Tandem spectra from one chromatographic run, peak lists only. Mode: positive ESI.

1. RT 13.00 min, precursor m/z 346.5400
m_z: [108.125, 138.082, 186.239, 194.120, 203.080, 246.232, 250.132, 260.163, 261.055, 264.327, 274.953, 283.985, 285.015, 286.179, 287.093, 288.209, 288.867, 291.162, 296.353, 304.232, 305.030, 309.093, 310.342, 311.111, 314.249, 328.347, 329.208, 338.088]
RelativeIntensity: [10, 4, 6, 12, 7, 5, 5, 8, 12, 15, 10, 8, 7, 26, 12, 7, 16, 100, 6, 21, 22, 6, 27, 5, 6, 55, 32, 8]

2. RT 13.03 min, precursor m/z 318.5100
m_z: [78.068, 90.055, 99.133, 106.093, 110.141, 121.074, 130.917, 176.047, 189.172, 191.237, 236.081, 243.066, 245.080, 258.940, 259.969, 260.878, 263.113, 275.741, 278.050, 282.173, 282.979, 286.341, 300.193, 301.141, 312.013]
RelativeIntensity: [15, 23, 30, 26, 16, 24, 14, 17, 13, 46, 20, 17, 21, 39, 100, 22, 54, 22, 36, 14, 46, 29, 68, 71, 14]

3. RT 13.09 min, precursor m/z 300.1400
m_z: [98.004, 109.110, 120.033, 125.100, 148.046, 154.198, 156.103, 159.065, 174.075, 187.137, 189.138, 213.075, 225.160, 239.198, 240.187, 241.164, 242.050, 243.264, 245.250, 246.204, 256.031, 258.100, 258.864, 268.151, 272.308, 282.265, 283.226]
RelativeIntensity: [5, 7, 4, 9, 11, 12, 6, 6, 5, 6, 5, 9, 10, 6, 25, 56, 11, 6, 13, 13, 12, 15, 6, 15, 10, 80, 100]

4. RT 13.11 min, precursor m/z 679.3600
m_z: [219.200, 397.270, 563.473, 594.163, 594.887, 600.191, 618.601, 619.318, 620.211, 621.235, 622.264, 634.779, 643.146, 658.454, 660.848, 661.467, 662.416, 670.741]
RelativeIntensity: [4, 4, 4, 17, 9, 4, 6, 10, 5, 28, 7, 5, 12, 5, 9, 40, 100, 4]

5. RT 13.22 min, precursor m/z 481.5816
m_z: [120.102, 121.079, 181.106, 420.691, 448.669, 463.370]
RelativeIntensity: [4, 25, 100, 7, 15, 5]

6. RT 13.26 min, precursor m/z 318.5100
m_z: [169.113, 177.006, 188.232, 191.229, 202.183, 205.202, 209.187, 213.975, 223.282, 233.247, 242.088, 250.154, 258.023, 259.180, 259.969, 261.019, 262.161, 263.143, 276.114, 277.049, 278.023, 282.051, 283.127, 285.261, 287.226, 290.318, 300.226, 301.095]
RelativeIntensity: [14, 7, 6, 15, 6, 7, 6, 15, 25, 13, 8, 21, 27, 28, 36, 13, 6, 36, 7, 34, 7, 18, 11, 9, 12, 18, 39, 100]

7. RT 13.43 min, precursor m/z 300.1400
m_z: [93.104, 127.130, 140.186, 168.005, 170.984, 183.029, 186.108, 199.252, 210.132, 214.929, 239.939, 241.040, 242.008, 243.031, 245.098, 255.238, 256.001, 257.844, 258.959, 264.164, 269.160, 271.009, 282.235, 283.223, 283.954]
RelativeIntensity: [8, 5, 9, 6, 19, 21, 8, 11, 7, 20, 12, 20, 6, 6, 7, 6, 13, 6, 24, 9, 6, 5, 77, 100, 9]

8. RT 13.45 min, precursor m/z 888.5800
m_z: [703.127, 746.550, 751.607, 770.528, 773.411, 794.462, 803.117, 803.887, 804.557, 806.574, 814.393, 815.258, 825.486, 828.344, 829.314, 830.355, 831.296, 835.340, 842.687, 844.582, 850.278, 852.639, 853.554, 857.608, 862.852, 869.446, 870.152, 871.154]
RelativeIntensity: [25, 14, 16, 17, 18, 17, 100, 64, 48, 31, 21, 16, 15, 56, 39, 80, 35, 16, 16, 19, 26, 41, 26, 46, 30, 33, 26, 72]

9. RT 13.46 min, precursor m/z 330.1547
m_z: [145.104, 186.058, 258.098, 330.155]
RelativeIntensity: [12, 22, 3, 100]

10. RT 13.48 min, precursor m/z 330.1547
m_z: [130.170, 145.154, 165.954, 186.100, 197.089, 198.185, 207.196, 213.029, 217.227, 234.253, 242.121, 245.012, 253.076, 254.105, 258.211, 266.313, 267.088, 268.322, 270.030, 271.093, 272.121, 275.204, 287.209, 288.209, 295.101, 311.163, 312.340, 313.279]
RelativeIntensity: [16, 17, 6, 42, 9, 8, 39, 4, 8, 6, 6, 18, 5, 7, 11, 11, 6, 74, 100, 15, 30, 7, 9, 9, 8, 11, 76, 28]

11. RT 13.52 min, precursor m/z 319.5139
m_z: [127.141, 151.172, 219.162, 261.079, 263.064, 264.089, 287.267, 301.233]
RelativeIntensity: [5, 8, 8, 9, 100, 8, 6, 16]

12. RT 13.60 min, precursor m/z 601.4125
m_z: [97.124, 106.887, 133.086, 188.858, 212.030, 219.175, 241.155, 245.057, 246.015, 281.109, 281.135, 330.144, 337.351, 357.146, 366.883, 368.242, 383.178, 450.538, 465.045, 489.257, 538.916, 551.499, 556.639, 582.387]
RelativeIntensity: [29, 28, 100, 28, 30, 48, 54, 27, 28, 25, 32, 34, 26, 34, 30, 29, 49, 29, 30, 60, 34, 34, 30, 67]

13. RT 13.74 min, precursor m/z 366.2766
m_z: [121.042, 123.110, 123.115, 132.111, 185.923, 222.878, 273.851, 288.237, 302.956, 320.295, 321.298, 343.002]
RelativeIntensity: [100, 5, 5, 6, 5, 6, 6, 6, 11, 34, 14, 5]

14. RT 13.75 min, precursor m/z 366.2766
m_z: [121.015, 211.243, 229.177, 348.277]
RelativeIntensity: [100, 33, 16, 11]

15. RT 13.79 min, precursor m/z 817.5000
m_z: [282.962, 535.456, 557.445, 575.435]
RelativeIntensity: [100, 30, 27, 5]

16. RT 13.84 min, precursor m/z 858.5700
m_z: [304.922, 360.338, 520.330, 521.252, 589.871, 597.421, 598.442, 650.256, 661.485, 692.364, 721.670, 740.499, 753.898, 773.367, 774.199, 781.639, 798.635, 799.616, 800.828, 814.359, 816.642, 820.737, 822.255, 823.152, 838.409, 840.749, 849.631, 858.571]
RelativeIntensity: [12, 9, 18, 100, 8, 20, 53, 9, 10, 10, 10, 8, 9, 50, 21, 24, 20, 29, 40, 8, 11, 8, 22, 7, 14, 33, 14, 84]

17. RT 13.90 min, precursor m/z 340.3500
m_z: [227.276, 255.312, 269.293, 303.364, 304.322, 305.288, 322.338, 323.325]
RelativeIntensity: [4, 4, 4, 4, 48, 46, 84, 100]

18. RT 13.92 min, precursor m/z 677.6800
m_z: [322.363, 338.359, 339.325, 340.323]
RelativeIntensity: [4, 56, 100, 55]

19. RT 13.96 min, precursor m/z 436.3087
m_z: [376.289, 394.300, 436.310]
RelativeIntensity: [100, 14, 85]

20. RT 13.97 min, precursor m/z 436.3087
m_z: [376.272]
RelativeIntensity: [100]

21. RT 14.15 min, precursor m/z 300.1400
m_z: [123.859, 127.082, 164.991, 171.111, 200.153, 202.199, 211.127, 215.087, 225.267, 227.037, 240.216, 240.986, 242.109, 242.759, 245.156, 255.302, 258.037, 259.108, 264.332, 270.300, 282.221, 283.209, 290.133]
RelativeIntensity: [13, 8, 6, 7, 10, 8, 15, 24, 17, 6, 20, 21, 17, 6, 21, 11, 17, 9, 14, 11, 77, 100, 6]

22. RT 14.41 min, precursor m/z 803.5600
m_z: [203.100, 204.176, 219.118, 220.110, 221.108, 730.354, 785.238, 786.338]
RelativeIntensity: [6, 5, 100, 78, 20, 13, 9, 80]

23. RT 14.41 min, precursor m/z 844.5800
m_z: [203.198, 369.321, 457.714, 459.405, 506.419, 535.047, 543.375, 565.412, 567.882, 582.157, 626.449, 644.424, 671.036, 728.331, 729.128, 731.379, 732.483, 746.322, 759.193, 760.231, 783.068, 785.661, 786.464, 787.722, 788.444, 805.482, 826.091, 826.698]
RelativeIntensity: [18, 19, 17, 17, 25, 13, 18, 13, 15, 32, 91, 23, 20, 16, 24, 29, 22, 22, 100, 27, 24, 14, 29, 30, 22, 22, 28, 15]

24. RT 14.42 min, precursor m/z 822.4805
m_z: [300.108, 386.157, 518.330, 548.314, 603.400, 604.291, 766.428, 822.476]
RelativeIntensity: [5, 7, 13, 6, 4, 74, 100, 97]

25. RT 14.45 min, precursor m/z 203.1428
m_z: [79.032, 111.132, 119.066, 121.139, 133.138, 143.068, 145.063, 147.152, 159.037, 161.161, 170.112, 175.198, 185.235, 187.192, 188.099, 203.141]
RelativeIntensity: [6, 7, 20, 35, 23, 47, 23, 16, 9, 100, 11, 59, 62, 12, 25, 18]

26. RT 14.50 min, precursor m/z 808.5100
m_z: [152.007, 153.011, 219.174, 220.178, 241.157, 242.160, 370.174, 371.177, 372.180, 588.342, 589.345, 590.348, 808.515]
RelativeIntensity: [7, 1, 3, 3, 3, 2, 12, 12, 4, 3, 10, 8, 100]

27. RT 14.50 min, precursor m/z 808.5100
m_z: [241.101, 242.191, 370.127, 371.131, 372.101, 588.297, 589.311, 590.276]
RelativeIntensity: [8, 5, 45, 43, 16, 34, 100, 80]

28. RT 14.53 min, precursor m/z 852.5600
m_z: [458.243, 486.295, 506.236, 541.283, 569.293, 572.205, 590.241, 591.059, 633.353, 634.222, 634.939, 692.907, 733.695, 752.831, 753.695, 767.532, 768.341, 774.136, 792.710, 793.578, 794.522, 795.585, 808.643, 809.290, 814.409, 816.649, 834.342, 835.393]
RelativeIntensity: [16, 13, 20, 23, 17, 21, 29, 19, 45, 56, 33, 14, 38, 18, 26, 100, 35, 14, 31, 29, 61, 19, 53, 30, 36, 21, 40, 41]

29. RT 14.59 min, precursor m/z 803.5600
m_z: [203.164, 204.145, 219.150, 220.135, 221.157, 562.325, 729.796, 730.482, 785.688, 786.517]
RelativeIntensity: [4, 4, 100, 79, 14, 4, 7, 10, 20, 75]

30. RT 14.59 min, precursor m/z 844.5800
m_z: [204.096, 325.192, 348.919, 408.301, 409.276, 464.543, 563.774, 566.109, 582.100, 619.681, 626.396, 695.943, 703.131, 706.609, 714.724, 728.094, 729.276, 754.683, 756.846, 760.301, 764.529, 776.276, 784.315, 786.302, 788.582, 808.670, 810.411, 826.470]
RelativeIntensity: [15, 14, 14, 100, 10, 18, 19, 18, 39, 10, 36, 21, 11, 20, 13, 18, 17, 10, 10, 18, 9, 25, 30, 56, 14, 51, 12, 13]

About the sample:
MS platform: LTQ Velos ETD
Run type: pooled QC
Method: LC-MS/MS lipidomics, positive mode
Title: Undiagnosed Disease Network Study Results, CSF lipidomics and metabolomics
